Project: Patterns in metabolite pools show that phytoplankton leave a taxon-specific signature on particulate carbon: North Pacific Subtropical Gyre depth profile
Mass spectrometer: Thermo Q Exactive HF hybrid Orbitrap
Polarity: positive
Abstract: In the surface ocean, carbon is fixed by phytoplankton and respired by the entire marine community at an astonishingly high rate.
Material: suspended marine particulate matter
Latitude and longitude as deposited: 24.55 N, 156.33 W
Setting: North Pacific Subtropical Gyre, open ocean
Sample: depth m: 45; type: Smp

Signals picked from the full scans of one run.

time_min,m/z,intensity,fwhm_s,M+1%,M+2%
0.61,368.399,5.1e5,2,-,-
0.61,235.994,5.1e5,3,-,-
0.61,383.435,5.1e5,2,-,-
0.61,424.897,4.9e5,2,-,-
0.61,306.939,4.7e5,2,-,-
0.61,300.441,4.7e5,3,-,-
0.61,195.959,4.6e5,2,-,-
0.61,298.934,4.6e5,1,-,-
0.61,454.380,4.3e5,1,-,-
0.61,453.382,4.2e5,1,-,-
0.61,210.463,4.1e5,2,-,-
0.61,413.899,4.1e5,2,-,-
0.63,510.860,5.6e5,2,-,-
0.63,413.267,2.1e5,1,-,-
0.64,251.940,2.8e5,2,-,-
0.72,290.788,4.3e5,1,-,-
0.72,418.732,6.1e5,1,-,-
0.72,260.815,5.4e5,1,-,-
0.72,246.853,5.0e5,1,-,-
0.72,186.897,5.0e5,2,-,-
0.72,488.716,4.8e5,1,-,-
0.72,318.774,4.7e5,1,-,-
0.72,420.729,4.7e5,1,-,-
0.72,198.965,4.6e5,1,-,-
0.72,386.761,4.4e5,1,-,-
0.72,217.895,4.4e5,1,-,-
0.72,98.919,4.4e5,2,-,-
0.72,444.720,4.2e5,1,-,-
0.72,215.897,4.0e5,1,-,-
0.72,142.901,3.9e5,1,-,-
0.72,225.926,3.7e5,3,-,-
0.72,124.898,3.6e5,1,-,-
0.72,496.688,3.6e5,1,-,-
0.72,200.962,3.5e5,1,-,-
0.72,502.679,3.5e5,1,-,-
0.72,556.644,3.4e5,1,-,-
0.72,484.722,3.3e5,1,-,-
0.72,340.783,3.3e5,1,-,-
0.72,126.896,3.2e5,1,-,-
0.72,227.923,3.0e5,1,-,-
0.72,318.792,3.0e5,1,-,-
0.72,348.807,2.9e5,1,-,-
0.72,290.848,2.9e5,1,-,-
0.72,183.034,2.3e5,1,-,-
0.73,222.868,6.3e5,2,-,-
0.73,566.733,6.0e5,1,-,-
0.73,183.945,5.9e5,5,-,-
0.73,196.926,5.8e5,3,-,-
0.73,182.079,5.8e5,2,-,-
0.73,328.821,5.6e5,3,-,-
0.73,588.727,5.6e5,2,-,-
0.73,326.824,5.3e5,4,-,-
0.73,584.733,5.3e5,2,-,-
0.73,270.862,5.3e5,3,-,-
0.73,300.877,5.0e5,4,-,-
0.73,298.880,5.0e5,4,-,-
0.73,562.739,4.9e5,2,-,-
0.73,200.877,4.8e5,5,-,-
0.73,271.919,4.5e5,5,-,-
0.73,224.865,4.1e5,2,-,-
0.73,273.916,3.7e5,5,-,-
0.73,282.824,3.7e5,1,-,-
0.73,454.767,3.4e5,2,-,-
0.73,169.965,3.4e5,4,-,-
0.73,280.827,3.4e5,1,-,-
0.73,358.836,3.3e5,4,-,-
0.73,386.780,3.2e5,3,-,-
0.73,356.839,2.8e5,3,-,-
0.73,202.874,2.8e5,5,-,-
0.73,292.853,2.6e5,1,-,-
0.73,171.044,2.1e5,5,-,-
0.73,241.904,1.9e5,1,-,-
0.73,366.868,6.1e5,2,-,-
0.73,572.767,6.0e5,2,-,-
0.73,642.752,5.9e5,2,-,-
0.73,324.869,5.9e5,2,-,-
0.73,392.857,5.3e5,2,-,-
0.73,338.850,5.3e5,3,-,-
0.73,278.876,5.3e5,2,-,-
0.73,664.746,5.2e5,1,-,-
0.73,434.855,5.1e5,2,-,-
0.73,640.755,5.1e5,2,-,-
0.73,346.863,5.0e5,2,-,-
0.73,394.811,4.8e5,2,-,-
0.73,234.894,4.8e5,2,-,-
0.73,368.865,4.7e5,3,-,-
0.73,283.945,4.6e5,3,-,-
0.73,700.711,4.4e5,2,-,-
0.73,396.808,4.3e5,3,-,-
0.73,576.762,4.2e5,2,-,-
0.73,290.855,4.1e5,2,-,-
0.73,710.739,4.1e5,2,-,-
0.73,518.803,4.0e5,2,-,-
0.73,662.749,3.9e5,1,-,-
0.73,426.824,3.9e5,2,-,-
0.73,436.852,3.8e5,2,-,-
0.73,634.720,3.8e5,1,-,-
0.73,768.698,3.6e5,1,-,-
0.73,165.064,3.6e5,2,-,-
0.73,586.790,3.4e5,1,-,-
0.73,365.106,3.4e5,3,-,-
0.73,462.798,3.2e5,2,-,-
0.73,424.826,3.0e5,2,-,-
0.73,173.079,2.8e5,5,-,-
0.73,414.270,2.7e5,4,-,-
0.73,252.046,2.7e5,3,-,-
0.73,644.749,2.7e5,2,-,-
0.73,492.814,2.7e5,2,-,-
0.73,316.855,2.7e5,4,-,-
0.73,460.844,2.6e5,1,-,-
0.74,606.788,6.5e5,2,-,-
0.74,556.861,6.5e5,1,-,-
0.74,548.829,6.1e5,2,-,-
0.74,592.825,6.0e5,2,-,-
0.74,404.839,5.9e5,2,-,-
0.74,310.906,5.8e5,2,-,-
0.74,356.910,5.7e5,2,-,-
0.74,614.820,5.7e5,2,-,-
0.74,650.784,5.4e5,2,-,-
0.74,277.111,5.4e5,2,-,-
0.74,468.876,5.3e5,2,-,-
0.74,652.781,5.1e5,2,-,-
0.74,476.908,5.1e5,1,-,-
0.74,594.822,5.0e5,1,-,-
0.74,386.925,4.9e5,2,-,-
0.74,378.894,4.4e5,2,-,-
0.74,602.854,4.3e5,1,-,-
0.74,406.837,4.2e5,2,-,-
0.74,472.827,4.1e5,2,-,-
0.74,482.856,4.0e5,2,-,-
0.74,674.775,3.9e5,1,-,-
0.74,512.872,3.7e5,1,-,-
0.74,672.779,3.6e5,2,-,-
0.74,660.813,3.6e5,1,-,-
0.74,212.903,3.5e5,2,-,-
0.74,95.048,3.4e5,5,-,-
0.74,732.734,3.3e5,2,-,-
0.74,382.845,3.3e5,3,-,-
0.74,474.824,3.2e5,1,-,-
0.74,424.898,3.0e5,1,-,-
0.74,504.839,3.0e5,2,-,-
0.74,536.863,2.9e5,1,-,-
0.74,293.974,2.7e5,2,-,-
0.74,530.785,2.6e5,2,-,-
0.74,532.783,2.4e5,1,-,-
0.74,300.884,2.2e5,2,-,-
0.74,193.155,6.3e5,2,-,-
0.74,334.915,6.1e5,2,-,-
0.74,392.874,5.9e5,2,-,-
0.74,137.063,5.8e5,3,-,-
0.74,307.954,5.6e5,2,-,-
0.74,164.128,5.3e5,2,-,-
0.74,200.987,5.1e5,2,-,-
0.74,152.947,4.6e5,3,-,-
0.74,165.058,4.4e5,3,-,-
0.74,402.903,3.8e5,2,-,-
0.74,460.862,3.7e5,2,-,-
0.74,518.820,3.3e5,1,-,-
0.74,169.030,3.2e5,2,-,-
0.74,454.913,3.0e5,1,-,-
0.74,394.872,2.8e5,1,-,-
0.74,326.884,2.7e5,2,-,-
0.74,268.961,2.7e5,1,-,-
0.74,177.135,2.7e5,1,-,-
0.74,384.843,2.6e5,2,-,-
0.74,170.958,2.5e5,2,-,-
0.74,300.896,2.4e5,2,-,-
0.74,277.090,2.2e5,2,-,-
0.75,324.887,6.2e5,3,-,-
0.75,257.977,6.1e5,2,-,-
0.75,297.926,5.2e5,3,-,-
0.75,102.971,4.4e5,4,-,-
0.75,450.833,4.3e5,2,-,-
0.75,168.565,3.9e5,48,-,-
0.75,252.145,3.7e5,3,-,-
0.75,314.858,3.0e5,4,-,-
0.75,193.131,2.9e5,5,-,-
0.75,452.830,2.6e5,2,-,-
0.75,223.989,2.2e5,4,-,-
0.75,185.942,2.1e5,5,-,-
0.75,175.119,2.1e5,3,-,-
0.75,143.082,6.3e5,3,-,-
0.75,262.050,6.1e5,9,-,-
0.75,149.063,4.8e5,2,-,-
0.75,121.069,4.4e5,3,-,-
0.75,193.063,3.9e5,5,-,-
0.75,271.163,3.7e5,2,-,-
0.75,323.091,3.5e5,5,-,-
0.75,198.110,3.5e5,2,-,-
0.75,255.945,3.3e5,2,-,-
0.75,171.006,2.8e5,5,-,-
0.75,247.949,2.7e5,5,-,-
0.75,125.045,2.4e5,8,-,-
0.75,278.028,2.3e5,4,-,-
0.75,99.532,2.3e5,5,-,-
0.75,296.971,2.2e5,1,-,-
0.75,211.081,2.1e5,2,-,-
0.76,168.100,5.4e5,2,-,-
0.76,177.064,4.9e5,2,-,-
0.76,134.081,4.0e5,3,-,-
